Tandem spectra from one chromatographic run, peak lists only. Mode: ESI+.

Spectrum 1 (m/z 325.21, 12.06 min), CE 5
Dominant (25-100%): [325.21 285.04 247.15 193.10 325.22 172.80]
Intermediate (5-25%): [180.86 269.89 325.29 221.41]

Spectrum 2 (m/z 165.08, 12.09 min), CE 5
Dominant (25-100%): [137.07 165.11 98.96 150.10 165.12 84.94 134.11]

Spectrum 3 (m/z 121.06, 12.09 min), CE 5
Dominant (25-100%): [121.38]

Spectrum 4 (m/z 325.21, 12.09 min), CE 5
Dominant (25-100%): [325.22 233.03 274.25 288.09]

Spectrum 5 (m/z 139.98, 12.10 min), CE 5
Dominant (25-100%): [56.08 98.95 140.11 91.73 62.69 124.39 100.95 140.27 99.07 103.85 84.86 103.67 99.18 140.07 66.88 72.58 120.34 72.17 54.70 79.06 86.18 140.10 99.08 76.27 96.07]

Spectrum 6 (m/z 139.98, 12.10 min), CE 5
Dominant (25-100%): [139.98 98.95 139.98 100.95 113.00]
Intermediate (5-25%): [100.95]

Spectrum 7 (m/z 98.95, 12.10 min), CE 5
Dominant (25-100%): [73.84 57.08 57.11 62.83 81.59 93.67 61.46 54.24 71.95 74.24 86.60 53.24 55.84 95.61]

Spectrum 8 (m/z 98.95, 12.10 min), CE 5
Dominant (25-100%): [59.13 98.95]

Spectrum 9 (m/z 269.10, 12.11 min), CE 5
Dominant (25-100%): [269.10 241.06 87.96 237.27 253.20 160.92 181.69 203.26 239.10 160.98 61.06 121.05 132.51 169.28 213.03 206.12 128.49 225.86 259.21 82.01 188.80 237.36 255.67 171.01 192.60 269.12 74.82 64.91]

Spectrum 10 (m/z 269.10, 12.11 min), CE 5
Dominant (25-100%): [269.09 213.03]
Intermediate (5-25%): [160.24 109.03 89.05 185.12 242.06 118.99 170.12 96.17 227.87 241.06 212.03 165.95 66.14 83.06 213.07 207.98 236.14 112.20]

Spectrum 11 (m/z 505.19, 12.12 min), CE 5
Dominant (25-100%): [505.19 201.44 405.72 377.25 486.01 132.20 448.27 213.46 176.21 64.65 419.09 238.35 325.81 222.01 308.41 501.16 329.98 70.30 204.62 293.94 416.69 70.25 183.13 73.79 191.62 399.68 272.14 359.05]

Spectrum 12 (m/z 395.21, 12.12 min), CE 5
Dominant (25-100%): [371.16 155.10 225.11 194.49 306.25 153.09 332.06 87.31 313.62 89.36 198.12 306.18 395.21 138.88 362.28 199.07 66.49]

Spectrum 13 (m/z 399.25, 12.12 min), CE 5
Dominant (25-100%): [399.26 384.29 299.16 279.91 302.41 342.10]
Intermediate (5-25%): [399.15 387.60 320.16 270.24 399.20 271.17 190.99 186.61 265.04 299.15 399.24 271.15]

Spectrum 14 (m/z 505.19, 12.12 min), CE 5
Dominant (25-100%): [93.36 373.97 505.19 486.12 185.50 505.21 414.54 214.04 505.45 446.09 84.04 462.16 56.86 432.17 135.07 393.72 418.10 466.11 464.13 473.31]

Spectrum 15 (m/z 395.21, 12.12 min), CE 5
Dominant (25-100%): [395.21 312.17 395.17 77.02]
Intermediate (5-25%): [265.70 395.19 60.50 98.99 351.20]

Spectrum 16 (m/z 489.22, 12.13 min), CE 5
Dominant (25-100%): [489.22 326.36 335.64 489.21 398.59 485.03 478.85 205.33 313.49 238.98 57.03 220.76 413.31 77.39 283.73 78.35 95.21 262.36 219.89 90.05 141.14 164.45 176.17]
Intermediate (5-25%): [91.81 254.73 431.91 200.32 395.02]

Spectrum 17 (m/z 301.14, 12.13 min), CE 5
Dominant (25-100%): [301.08 301.13 267.56 246.08 160.80 269.02 217.03 301.20 158.23 96.20 259.87 290.16 162.67]

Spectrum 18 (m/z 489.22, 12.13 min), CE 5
Dominant (25-100%): [489.22 489.23 152.52 164.25 489.40]
Intermediate (5-25%): [310.31 277.21 446.40 471.34 64.26 472.34 489.38 143.35 211.39 216.80 389.62 121.06 395.21 451.92 190.34 361.23 366.30 376.60 489.42 180.13]

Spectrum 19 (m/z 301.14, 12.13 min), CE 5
Dominant (25-100%): [301.07 301.13 247.13 301.09 286.21 92.58 218.86 124.03 279.23]

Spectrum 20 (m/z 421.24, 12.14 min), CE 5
Dominant (25-100%): [421.24 335.40]
Intermediate (5-25%): [342.53 412.34 372.96 211.14 405.31 233.22 399.89 53.41 185.06 192.47 291.09 340.12 411.07 421.21 262.58]

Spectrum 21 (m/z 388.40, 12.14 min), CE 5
Dominant (25-100%): [388.40]
Intermediate (5-25%): [195.55 317.55 384.40 167.03 308.29 388.29 242.35 302.65 305.22 349.04 149.02 194.10 231.65 332.09]

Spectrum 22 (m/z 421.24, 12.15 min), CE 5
Dominant (25-100%): [421.24]
Intermediate (5-25%): [150.02 153.02 381.08 406.84 138.03 189.41 244.73 405.36 217.96 79.94 271.95 322.15 327.01 223.09]

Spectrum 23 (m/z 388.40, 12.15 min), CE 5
Dominant (25-100%): [388.39]
Intermediate (5-25%): [371.22 370.46 187.09 388.42 369.67 377.13 101.30 174.89 370.05 372.65 149.02 107.77 318.28 382.51]

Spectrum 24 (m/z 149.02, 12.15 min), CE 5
Dominant (25-100%): [149.02 107.21 84.67 121.02 119.14 68.93 137.25]
Intermediate (5-25%): [96.61 126.89 63.22 58.45 63.18 97.53 114.25 114.29 72.55 114.63 136.08 50.74 67.69 52.32 83.12 84.95 142.89 60.08]

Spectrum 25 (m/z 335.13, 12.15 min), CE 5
Dominant (25-100%): [335.13 318.37]
Intermediate (5-25%): [307.34 196.19 335.23 335.26 335.19 303.79 311.61 146.07 62.04 99.61 282.35 302.14]

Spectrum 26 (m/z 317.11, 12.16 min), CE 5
Dominant (25-100%): [245.58 317.20 224.39 206.78 260.24 180.95 317.11]

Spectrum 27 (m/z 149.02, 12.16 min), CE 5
Dominant (25-100%): [149.02]
Intermediate (5-25%): [108.03 149.08 67.43 149.27 149.20]

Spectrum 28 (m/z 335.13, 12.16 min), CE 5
Dominant (25-100%): [234.11 335.13 335.22 181.01 254.85]
Intermediate (5-25%): [153.12 237.48 252.85 303.30 229.07 251.91]

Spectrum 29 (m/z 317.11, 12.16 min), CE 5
Dominant (25-100%): [317.11]
Intermediate (5-25%): [182.10 299.07]

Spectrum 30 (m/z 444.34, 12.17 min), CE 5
Dominant (25-100%): [147.60 103.96 245.69 278.04 271.44 427.31 260.71 258.36 435.99 73.43 67.46 136.93 226.04 325.22 367.19 175.51 167.59 52.28 171.12 334.99 366.12 70.28 127.66 104.23 228.77 71.76 79.79 157.26]

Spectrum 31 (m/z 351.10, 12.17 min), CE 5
Dominant (25-100%): [252.13 251.23 103.07 276.06 351.12 153.92 144.06 324.02 265.21 351.10 351.25 230.62 245.18]
Intermediate (5-25%): [153.16 231.66 282.23 282.44 146.92 51.33]

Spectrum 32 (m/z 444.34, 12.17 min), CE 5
Dominant (25-100%): [444.34 438.77 395.57 343.87 234.19 315.18 316.18 427.98 233.58 406.80 406.13 444.38 434.86]
Intermediate (5-25%): [427.31 342.96 328.78 402.71 311.04 384.75 373.97]

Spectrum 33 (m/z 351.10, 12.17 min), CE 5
Dominant (25-100%): [254.87 351.18 311.31 290.40 337.27 351.19 311.13 334.28 237.51 313.83 69.41 351.29 351.13 241.23 351.10]

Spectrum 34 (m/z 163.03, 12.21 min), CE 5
Dominant (25-100%): [133.02 163.42 97.95 53.85 60.23 68.52 66.18 148.27 163.05 95.42 131.44 64.82 110.24 139.49 107.68 92.01 152.34 109.12 75.17]
Intermediate (5-25%): [97.36 122.95 151.63]

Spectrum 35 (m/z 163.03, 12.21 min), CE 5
Dominant (25-100%): [136.08 135.04 163.04 131.22 101.25 104.31 144.12 105.02 133.02 98.09 120.84]
Intermediate (5-25%): [141.60 160.53 50.83 58.63 130.07 90.40 125.91]

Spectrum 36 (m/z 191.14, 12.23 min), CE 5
Dominant (25-100%): [191.14 159.86 80.57 69.62 102.73 110.20 67.08 166.04 128.95 132.07 129.94 174.59 90.15 97.98 105.71 159.11 144.46 51.23 57.57 80.02 105.06 52.83 119.08 127.11 188.11 153.36 187.54 65.32]

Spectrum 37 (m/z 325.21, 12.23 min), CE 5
Dominant (25-100%): [304.60 325.21 96.07 229.08 161.50 237.26 155.10 142.44 236.11 203.85 253.15 293.19 65.25 145.98 151.32 215.73 238.61 286.83 198.80]

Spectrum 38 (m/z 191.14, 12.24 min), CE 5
Dominant (25-100%): [102.88 95.08 133.06 191.11 153.12 191.14 122.19 137.23 144.21 151.02 176.14]

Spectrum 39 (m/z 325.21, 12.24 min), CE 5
Dominant (25-100%): [325.21]
Intermediate (5-25%): [267.03 293.18 50.06 255.16 127.70 112.07]

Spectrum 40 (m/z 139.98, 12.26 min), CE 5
Dominant (25-100%): [98.95 100.95 50.12 139.98 110.98 124.76 95.08 82.73 87.51 95.00 121.92 125.94 140.08 98.96 137.61 134.80 84.07 59.37 58.79 126.16 75.07 58.12 123.05 78.82 135.96 80.61 73.38 50.70]

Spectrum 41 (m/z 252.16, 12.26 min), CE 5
Dominant (25-100%): [149.09 199.99 223.06 144.67 192.10 201.44 210.08 174.24 237.16 93.69 209.71 82.06 126.60 212.44 89.78]

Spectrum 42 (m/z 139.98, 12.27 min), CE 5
Dominant (25-100%): [98.95 54.88 126.46 140.08]
Intermediate (5-25%): [140.12 62.32 100.95 65.80 60.47 98.96]

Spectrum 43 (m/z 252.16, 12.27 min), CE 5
Dominant (25-100%): [214.35 131.08 252.16 195.06 196.09 220.13 184.08 86.21]
Intermediate (5-25%): [125.12 209.13 117.59 252.15 151.14]

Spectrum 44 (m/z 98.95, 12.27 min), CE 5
Dominant (25-100%): [71.05 68.54 51.27 77.74 83.30 96.75 62.50 53.37 81.39 84.18 65.21 84.76 73.65 63.65]

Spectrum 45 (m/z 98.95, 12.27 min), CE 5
Dominant (25-100%): [73.24 66.00 53.86]

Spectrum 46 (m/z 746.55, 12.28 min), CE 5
Dominant (25-100%): [746.55 617.74 133.62 181.28 227.20 663.14 686.70 408.00 579.81 727.43]
Intermediate (5-25%): [487.03 507.89 328.84 356.76 695.90 301.86 499.21 271.23 599.71 131.48 497.66 627.25 746.57 286.70 468.05 508.78 380.38 393.42]

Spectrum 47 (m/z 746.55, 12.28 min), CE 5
Dominant (25-100%): [746.55]
Intermediate (5-25%): [227.20 79.86 228.20 706.48 266.35 429.61 466.84 746.41 503.26 728.84 729.53 238.18 716.36 208.95 374.23 198.54 639.00 738.01 134.08 211.04]

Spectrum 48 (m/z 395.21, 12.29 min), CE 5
Dominant (25-100%): [367.87 56.03 299.16 97.20 181.60 235.08 332.52 355.95 131.02 331.07 155.05 233.25 245.37 323.45 387.66 245.31 293.02 58.83 155.98 225.10 305.89 337.80 378.63 192.99 239.14 250.34 373.93 138.25]

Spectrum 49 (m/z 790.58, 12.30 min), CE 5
Dominant (25-100%): [790.58 505.09 703.94 139.25 414.95 511.82]
Intermediate (5-25%): [74.98 662.98 77.01 348.68 774.00 645.58 451.96 721.98 471.92 62.48 424.12 480.48 769.34 258.63 431.40 68.76 425.97 523.08 539.80 671.28 758.53 485.29]

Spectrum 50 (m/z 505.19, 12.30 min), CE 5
Dominant (25-100%): [200.66 487.33 460.28 375.19 394.46 434.62 196.04 56.18 336.74 183.21 300.27 483.71 505.20 426.14 119.01 93.68]
Intermediate (5-25%): [74.69 324.31]

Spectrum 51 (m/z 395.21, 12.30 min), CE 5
Dominant (25-100%): [395.21 301.25 295.14 171.96]
Intermediate (5-25%): [315.81 377.82 98.91 78.52]

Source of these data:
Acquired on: Waters SYNAPT G2-S
